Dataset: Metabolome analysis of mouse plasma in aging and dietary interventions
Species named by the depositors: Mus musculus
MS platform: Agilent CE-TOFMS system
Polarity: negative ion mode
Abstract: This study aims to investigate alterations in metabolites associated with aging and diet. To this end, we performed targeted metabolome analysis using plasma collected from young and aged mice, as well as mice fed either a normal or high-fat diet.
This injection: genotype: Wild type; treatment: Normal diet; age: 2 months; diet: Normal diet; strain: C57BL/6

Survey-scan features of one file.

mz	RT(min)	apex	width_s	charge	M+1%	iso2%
58.558	8.82	3.2e3	5	-	-	-
61.268	8.82	2.3e3	9	-	-	-
112.988	8.82	2.1e3	31	-	-	-
61.715	8.83	1.7e3	3	-	-	-
60.093	8.84	1.1e4	25	-	-	-
118.965	8.86	1.9e3	5	-	-	-
92.191	8.87	3.5e3	5	-	-	-
120.984	8.87	2.6e3	7	-	-	-
118.781	8.87	1.9e3	7	-	-	-
110.973	8.88	5.9e3	7	-	-	-
60.727	8.88	3.1e3	7	-	-	-
61.738	8.88	1.5e3	8	-	-	-
118.565	8.89	2.1e3	5	-	-	-
208.940	8.91	1.8e3	4	-	-	-
121.599	8.91	1.8e3	5	-	-	-
124.956	8.92	4.8e3	5	-	-	-
60.831	8.92	3.1e3	9	-	-	-
121.920	8.92	1.5e3	13	-	-	-
120.549	8.93	4.0e3	6	-	-	-
79.956	8.93	2.4e3	5	-	-	-
206.927	8.93	2.1e3	3	-	-	-
92.364	8.94	2.3e3	8	-	-	-
112.984	8.94	1.7e3	4	-	-	-
59.979	8.95	1.4e4	24	-	-	-
58.972	8.95	5.0e3	6	-	-	-
120.920	8.95	2.8e3	6	-	-	-
120.977	8.95	2.6e3	6	-	-	-
120.345	8.96	5.3e3	4	-	-	-
60.455	8.96	4.6e3	7	-	-	-
124.035	8.97	2.4e3	4	-	-	-
118.882	8.97	1.8e3	5	-	-	-
118.705	8.97	1.8e3	5	-	-	-
61.614	8.98	1.7e3	6	-	-	-
119.771	8.99	1.0e4	6	-	-	-
118.927	8.99	2.0e3	5	-	-	-
682.031	8.99	1.7e3	5	-	-	-
58.722	9.02	4.3e3	7	-	-	-
120.895	9.02	2.6e3	5	-	-	-
118.230	9.03	2.2e3	7	-	-	-
60.166	9.04	7.4e3	38	-	-	-
60.184	9.04	7.1e3	9	-	-	-
60.881	9.04	2.8e3	6	-	-	-
121.618	9.04	1.7e3	5	-	-	-
120.652	9.05	3.5e3	9	-	-	-
61.117	9.05	2.9e3	4	-	-	-
89.024	9.05	1.5e3	44	-	-	-
121.278	9.06	2.4e3	11	-	-	-
134.044	9.06	2.2e3	8	-	-	-
152.064	9.06	1.9e3	15	-	-	-
61.190	9.07	2.6e3	7	-	-	-
61.454	9.07	2.0e3	9	-	-	-
62.085	9.07	1.5e3	13	-	-	-
60.093	9.08	1.1e4	13	-	-	-
120.792	9.08	3.0e3	5	-	-	-
121.355	9.08	2.1e3	6	-	-	-
112.988	9.08	2.1e3	75	-	-	-
121.721	9.08	1.8e3	8	-	-	-
106.021	9.10	1.8e3	27	-	-	-
61.916	9.10	1.5e3	6	-	-	-
60.311	9.12	5.6e3	5	-	-	-
59.896	9.13	8.5e3	4	-	-	-
118.104	9.13	2.1e3	5	-	-	-
194.989	9.13	1.5e3	12	-	-	-
118.394	9.14	2.2e3	4	-	-	-
152.060	9.14	1.7e3	7	-	-	-
59.983	9.15	1.4e4	8	-	-	-
91.037	9.15	2.7e3	5	-	-	-
94.988	9.15	2.0e3	5	-	-	-
92.132	9.17	8.1e3	3	-	-	-
92.162	9.17	4.5e3	5	-	-	-
121.311	9.17	2.2e3	5	-	-	-
682.020	9.17	1.8e3	21	-	-	-
152.064	9.20	1.8e3	5	-	-	-
61.875	9.20	1.5e3	7	-	-	-
121.850	9.20	1.5e3	7	-	-	-
122.037	9.21	2.9e3	11	-	-	-
120.984	9.21	2.7e3	5	-	-	-
137.044	9.21	1.8e3	5	-	-	-
194.984	9.21	1.6e3	4	-	-	-
119.975	9.22	7.1e3	4	-	-	-
58.941	9.22	5.0e3	7	-	-	-
120.588	9.22	4.0e3	3	-	-	-
121.176	9.22	2.6e3	11	-	-	-
61.473	9.22	1.9e3	7	-	-	-
60.117	9.23	9.6e3	11	-	-	-
61.131	9.23	2.8e3	5	-	-	-
92.526	9.23	1.5e3	5	-	-	-
696.033	9.23	1.5e3	9	-	-	-
60.528	9.24	4.3e3	5	-	-	-
61.564	9.24	1.8e3	3	-	-	-
61.582	9.25	1.8e3	6	-	-	-
134.044	9.26	2.3e3	38	-	-	-
124.040	9.26	2.0e3	6	-	-	-
92.504	9.26	1.6e3	3	-	-	-
58.589	9.27	3.6e3	3	-	-	-
61.601	9.27	1.8e3	10	-	-	-
119.988	9.30	7.1e3	5	-	-	-
60.203	9.30	6.9e3	8	-	-	-
194.984	9.30	1.7e3	6	-	-	-
61.090	9.31	3.5e3	31	-	-	-
144.996	9.31	1.5e3	38	-	-	-
94.991	9.33	2.2e3	61	-	-	-
118.445	9.33	2.2e3	13	-	-	-
61.418	9.33	2.1e3	4	-	-	-
60.093	9.34	1.1e4	22	-	-	-
92.132	9.34	7.7e3	4	-	-	-
92.196	9.35	3.7e3	9	-	-	-
61.341	9.35	2.1e3	5	-	-	-
60.455	9.36	4.5e3	7	-	-	-
121.215	9.36	2.6e3	5	-	-	-
61.304	9.36	2.2e3	6	-	-	-
61.792	9.36	1.7e3	9	-	-	-
120.275	9.37	5.8e3	5	-	-	-
121.535	9.40	2.1e3	8	-	-	-
118.863	9.40	1.8e3	6	-	-	-
92.560	9.41	1.5e3	5	-	-	-
60.121	9.42	9.1e3	5	-	-	-
106.021	9.42	1.9e3	7	-	-	-
59.983	9.43	1.4e4	11	-	-	-
120.173	9.43	8.3e3	19	-	-	-
60.166	9.43	7.4e3	37	-	-	-
121.740	9.45	1.6e3	5	-	-	-
118.110	9.46	2.2e3	5	-	-	-
121.894	9.47	1.5e3	5	-	-	-
120.390	9.48	4.9e3	6	-	-	-
60.900	9.48	2.9e3	8	-	-	-
118.072	9.48	2.0e3	3	-	-	-
60.184	9.50	7.2e3	19	-	-	-
92.218	9.50	3.5e3	9	-	-	-
121.189	9.50	2.6e3	4	-	-	-
92.314	9.50	2.6e3	5	-	-	-
121.310	9.50	2.2e3	4	-	-	-
92.431	9.50	1.9e3	4	-	-	-
121.843	9.50	1.6e3	8	-	-	-
61.683	9.50	1.6e3	8	-	-	-
120.312	9.51	6.0e3	5	-	-	-
62.028	9.51	2.6e3	5	-	-	-
121.509	9.52	2.0e3	5	-	-	-
92.509	9.52	1.6e3	7	-	-	-
60.510	9.53	4.3e3	8	-	-	-
92.291	9.53	2.8e3	7	-	-	-
123.989	9.54	2.4e3	7	-	-	-
118.287	9.54	2.2e3	6	-	-	-
118.895	9.54	1.7e3	3	-	-	-
62.066	9.54	1.6e3	4	-	-	-
152.064	9.55	2.1e3	6	-	-	-
61.409	9.55	1.9e3	4	-	-	-
61.496	9.55	1.8e3	7	-	-	-
121.278	9.56	2.4e3	4	-	-	-
137.048	9.56	1.9e3	86	-	-	-
60.913	9.57	2.8e3	6	-	-	-
118.110	9.57	2.0e3	4	-	-	-
194.988	9.57	1.7e3	11	-	-	-
92.133	9.59	8.0e3	17	-	-	-
60.582	9.59	4.0e3	7	-	-	-
92.409	9.59	2.0e3	6	-	-	-
59.979	9.60	1.4e4	10	-	-	-
60.211	9.60	6.7e3	6	-	-	-
60.410	9.61	4.9e3	7	-	-	-
118.965	9.61	2.0e3	11	-	-	-
59.864	9.62	9.2e3	4	-	-	-
121.394	9.62	2.1e3	7	-	-	-
60.130	9.64	9.1e3	4	-	-	-
59.950	9.64	8.0e3	5	-	-	-
62.028	9.64	2.5e3	5	-	-	-
92.526	9.64	1.7e3	3	-	-	-
60.636	9.65	3.7e3	10	-	-	-
92.191	9.66	4.3e3	18	-	-	-
152.060	9.66	1.8e3	9	-	-	-
121.824	9.66	1.6e3	7	-	-	-
61.090	9.67	3.2e3	9	-	-	-
120.447	9.72	4.6e3	7	-	-	-
60.446	9.73	4.6e3	5	-	-	-
120.767	9.73	3.3e3	8	-	-	-
60.460	9.74	4.7e3	6	-	-	-
121.253	9.74	2.4e3	7	-	-	-
121.317	9.75	2.3e3	5	-	-	-
118.743	9.75	1.9e3	6	-	-	-
61.577	9.75	1.8e3	3	-	-	-
194.989	9.75	1.5e3	15	-	-	-
122.037	9.76	2.8e3	5	-	-	-
59.983	9.77	1.4e4	25	-	-	-
62.028	9.77	2.7e3	5	-	-	-
61.290	9.77	2.3e3	5	-	-	-
123.990	9.77	1.8e3	9	-	-	-
62.085	9.77	1.5e3	8	-	-	-
120.326	9.79	5.5e3	7	-	-	-
58.740	9.79	4.3e3	5	-	-	-
60.519	9.79	4.1e3	9	-	-	-
92.219	9.80	3.4e3	5	-	-	-
58.767	9.81	4.6e3	9	-	-	-
118.236	9.81	2.2e3	7	-	-	-
152.060	9.81	1.7e3	15	-	-	-
194.984	9.81	1.6e3	16	-	-	-
60.207	9.82	6.7e3	5	-	-	-
58.705	9.82	4.3e3	5	-	-	-
120.498	9.82	4.3e3	9	-	-	-
118.882	9.82	1.8e3	7	-	-	-
103.005	9.83	9.6e3	4	-	-	-
61.281	9.84	2.3e3	6	-	-	-
118.831	9.84	1.7e3	7	-	-	-
61.245	9.85	2.4e3	6	-	-	-
60.093	9.87	1.1e4	3	-	-	-
60.148	9.87	7.7e3	9	-	-	-
58.919	9.89	4.3e3	5	-	-	-
120.639	9.89	3.7e3	6	-	-	-
60.781	9.89	3.0e3	8	-	-	-
118.958	9.89	1.8e3	6	-	-	-
134.044	9.90	2.3e3	18	-	-	-
119.892	9.93	8.4e3	5	-	-	-
60.356	9.93	5.1e3	6	-	-	-
61.509	9.93	1.9e3	5	-	-	-
121.766	9.93	1.6e3	4	-	-	-
144.996	9.93	1.5e3	21	-	-	-
60.827	9.94	3.1e3	5	-	-	-
118.420	9.94	2.1e3	7	-	-	-
121.573	9.94	1.9e3	7	-	-	-
59.979	9.95	1.3e4	11	-	-	-
92.147	9.95	8.0e3	5	-	-	-
61.637	9.95	1.6e3	9	-	-	-
60.148	9.96	7.6e3	5	-	-	-
118.603	9.96	2.0e3	7	-	-	-
121.266	9.97	2.4e3	6	-	-	-
120.524	9.99	4.2e3	6	-	-	-
61.090	9.99	3.4e3	13	-	-	-
60.727	9.99	3.4e3	8	-	-	-
61.865	9.99	1.5e3	6	-	-	-
58.736	10.00	4.5e3	5	-	-	-
118.312	10.00	2.2e3	5	-	-	-
682.022	10.00	2.0e3	63	-	-	-
191.020	10.01	9.5e3	3	-	-	-
119.847	10.01	9.0e3	9	-	-	-
91.004	10.01	5.4e3	85	-	-	-
666.025	10.01	1.6e3	84	-	-	-
92.133	10.02	8.3e3	6	-	-	-
92.162	10.02	4.7e3	6	-	-	-
121.215	10.02	2.6e3	5	-	-	-
118.261	10.02	2.1e3	7	-	-	-
61.445	10.02	2.0e3	7	-	-	-
118.965	10.02	1.9e3	4	-	-	-
144.991	10.02	1.6e3	5	-	-	-
120.294	10.03	5.9e3	9	-	-	-
92.191	10.03	4.4e3	13	-	-	-
75.980	10.03	2.0e3	56	-	-	-
60.166	10.04	7.3e3	16	-	-	-
92.247	10.04	3.2e3	5	-	-	-
61.600	10.04	1.6e3	8	-	-	-
61.806	10.04	1.5e3	7	-	-	-
61.738	10.05	1.7e3	8	-	-	-
60.627	10.06	3.5e3	4	-	-	-
123.990	10.06	1.7e3	13	-	-	-
121.387	10.07	2.0e3	7	-	-	-
152.064	10.07	1.7e3	7	-	-	-
61.847	10.07	1.5e3	7	-	-	-
61.149	10.09	2.5e3	4	-	-	-
118.755	10.09	1.8e3	6	-	-	-
59.983	10.10	1.4e4	10	-	-	-
60.763	10.10	3.2e3	7	-	-	-
118.654	10.10	1.8e3	7	-	-	-
61.537	10.10	1.8e3	6	-	-	-
61.719	10.10	1.6e3	5	-	-	-
60.927	10.12	2.8e3	8	-	-	-
118.300	10.12	2.2e3	7	-	-	-
61.400	10.12	2.1e3	7	-	-	-
58.941	10.13	4.9e3	5	-	-	-
211.014	10.14	2.1e3	5	-	-	-
60.117	10.15	9.3e3	7	-	-	-
60.464	10.15	4.4e3	9	-	-	-
92.391	10.15	2.2e3	5	-	-	-
92.437	10.15	1.9e3	6	-	-	-
60.406	10.16	4.9e3	7	-	-	-
120.862	10.16	2.8e3	8	-	-	-
152.060	10.16	1.6e3	9	-	-	-
210.010	10.18	9.4e3	5	-	-	-
104.000	10.18	2.4e3	4	-	-	-
60.963	10.19	2.5e3	7	-	-	-
118.053	10.19	1.9e3	7	-	-	-
117.978	10.19	1.7e3	5	-	-	-
59.979	10.20	1.4e4	4	-	-	-
58.519	10.20	2.8e3	3	-	-	-
61.391	10.21	1.9e3	7	-	-	-
137.043	10.21	1.6e3	7	-	-	-
121.900	10.21	1.5e3	4	-	-	-
194.989	10.21	1.5e3	24	-	-	-
99.008	10.23	9.1e3	4	-	-	-
120.173	10.23	8.1e3	11	-	-	-
113.025	10.23	3.2e3	3	-	-	-
121.310	10.23	2.3e3	9	-	-	-
121.676	10.23	1.6e3	5	-	-	-
60.428	10.24	4.7e3	5	-	-	-
121.843	10.25	1.5e3	8	-	-	-
60.093	10.26	1.1e4	64	-	-	-
61.409	10.26	2.0e3	7	-	-	-
106.025	10.26	2.0e3	11	-	-	-
61.957	10.26	1.6e3	8	-	-	-
60.528	10.28	4.1e3	6	-	-	-
60.899	10.28	2.7e3	7	-	-	-
62.057	10.28	2.3e3	3	-	-	-
60.166	10.29	7.3e3	5	-	-	-
62.028	10.29	2.5e3	10	-	-	-
120.569	10.30	3.8e3	4	-	-	-
120.895	10.30	2.7e3	5	-	-	-
121.766	10.30	1.7e3	9	-	-	-
59.779	10.31	1.1e4	7	-	-	-
61.258	10.33	2.3e3	5	-	-	-
92.381	10.33	2.1e3	3	-	-	-
115.005	10.33	1.6e3	3	-	-	-
118.079	10.34	2.1e3	9	-	-	-
118.337	10.34	2.0e3	6	-	-	-
96.974	10.34	1.9e3	19	-	-	-
144.991	10.35	1.5e3	5	-	-	-
61.359	10.36	2.1e3	9	-	-	-
118.603	10.36	2.0e3	3	-	-	-
124.035	10.36	1.9e3	5	-	-	-
120.332	10.38	5.6e3	7	-	-	-
58.785	10.38	4.5e3	5	-	-	-
682.027	10.38	1.8e3	27	-	-	-
118.407	10.39	2.1e3	7	-	-	-
92.133	10.40	8.3e3	14	-	-	-
137.048	10.40	1.9e3	34	-	-	-
60.863	10.41	2.8e3	3	-	-	-
134.047	10.41	2.2e3	9	-	-	-
60.324	10.42	5.6e3	6	-	-	-
60.790	10.42	3.2e3	5	-	-	-
106.025	10.42	1.5e3	4	-	-	-
92.213	10.43	3.5e3	6	-	-	-
60.279	10.44	5.8e3	6	-	-	-
58.942	10.44	4.8e3	5	-	-	-
60.573	10.45	3.9e3	6	-	-	-
60.627	10.45	3.9e3	5	-	-	-
75.980	10.45	2.1e3	32	-	-	-
120.173	10.46	8.3e3	4	-	-	-
134.044	10.46	2.2e3	19	-	-	-
121.715	10.46	1.6e3	7	-	-	-
144.996	10.46	1.5e3	7	-	-	-
60.257	10.49	6.0e3	4	-	-	-
61.218	10.49	2.5e3	6	-	-	-
152.064	10.50	1.8e3	10	-	-	-
94.991	10.50	1.6e3	20	-	-	-
61.090	10.51	3.5e3	7	-	-	-
121.586	10.51	1.9e3	5	-	-	-
106.021	10.51	1.8e3	10	-	-	-
117.953	10.51	1.6e3	7	-	-	-
60.166	10.52	7.3e3	6	-	-	-
120.639	10.52	3.6e3	3	-	-	-
121.355	10.52	2.2e3	7	-	-	-
118.363	10.52	2.2e3	5	-	-	-
121.676	10.52	1.7e3	5	-	-	-
60.229	10.53	6.3e3	7	-	-	-
124.036	10.53	1.9e3	8	-	-	-
180.088	10.53	1.6e3	301	-	-	-
121.278	10.54	2.4e3	6	-	-	-
134.044	10.54	2.2e3	3	-	-	-
118.648	10.54	2.1e3	7	-	-	-
194.984	10.54	1.6e3	17	-	-	-
145.013	10.55	1.3e4	3	-	-	-
60.329	10.61	5.3e3	5	-	-	-
118.679	10.61	1.9e3	5	-	-	-
60.275	10.62	5.7e3	6	-	-	-
121.292	10.62	2.5e3	5	-	-	-
61.409	10.62	2.0e3	9	-	-	-
61.090	10.63	3.3e3	7	-	-	-
60.936	10.63	2.8e3	5	-	-	-
73.029	10.63	1.7e3	8	-	-	-
194.989	10.63	1.7e3	7	-	-	-
58.865	10.64	4.3e3	4	-	-	-
118.017	10.64	2.8e3	7	-	-	-
118.161	10.64	2.1e3	7	-	-	-
61.135	10.68	2.8e3	8	-	-	-
61.806	10.69	1.7e3	6	-	-	-
62.067	10.69	1.6e3	5	-	-	-
118.895	10.70	1.8e3	5	-	-	-
121.548	10.70	1.8e3	5	-	-	-
94.991	10.70	1.6e3	21	-	-	-
152.064	10.71	2.0e3	11	-	-	-
60.550	10.72	3.8e3	5	-	-	-
92.191	10.72	3.5e3	7	-	-	-
123.990	10.72	2.1e3	9	-	-	-
92.437	10.72	1.8e3	4	-	-	-
60.940	10.74	2.7e3	5	-	-	-
144.996	10.74	1.5e3	69	-	-	-
58.705	10.75	4.3e3	4	-	-	-
106.022	10.75	1.6e3	7	-	-	-
59.765	10.77	1.2e4	8	-	-	-
61.172	10.77	2.7e3	6	-	-	-
118.186	10.77	2.2e3	4	-	-	-
118.578	10.78	1.9e3	4	-	-	-
121.702	10.78	1.7e3	6	-	-	-
58.861	10.79	4.3e3	3	-	-	-
118.388	10.79	2.1e3	6	-	-	-
124.035	10.79	2.1e3	18	-	-	-
118.552	10.79	2.0e3	5	-	-	-
60.324	10.80	5.5e3	6	-	-	-
60.791	10.80	3.0e3	6	-	-	-
118.256	10.80	2.3e3	5	-	-	-
121.509	10.80	1.9e3	4	-	-	-
61.454	10.80	1.8e3	6	-	-	-
75.980	10.80	1.7e3	4	-	-	-
152.060	10.82	1.8e3	13	-	-	-
92.493	10.82	1.7e3	7	-	-	-
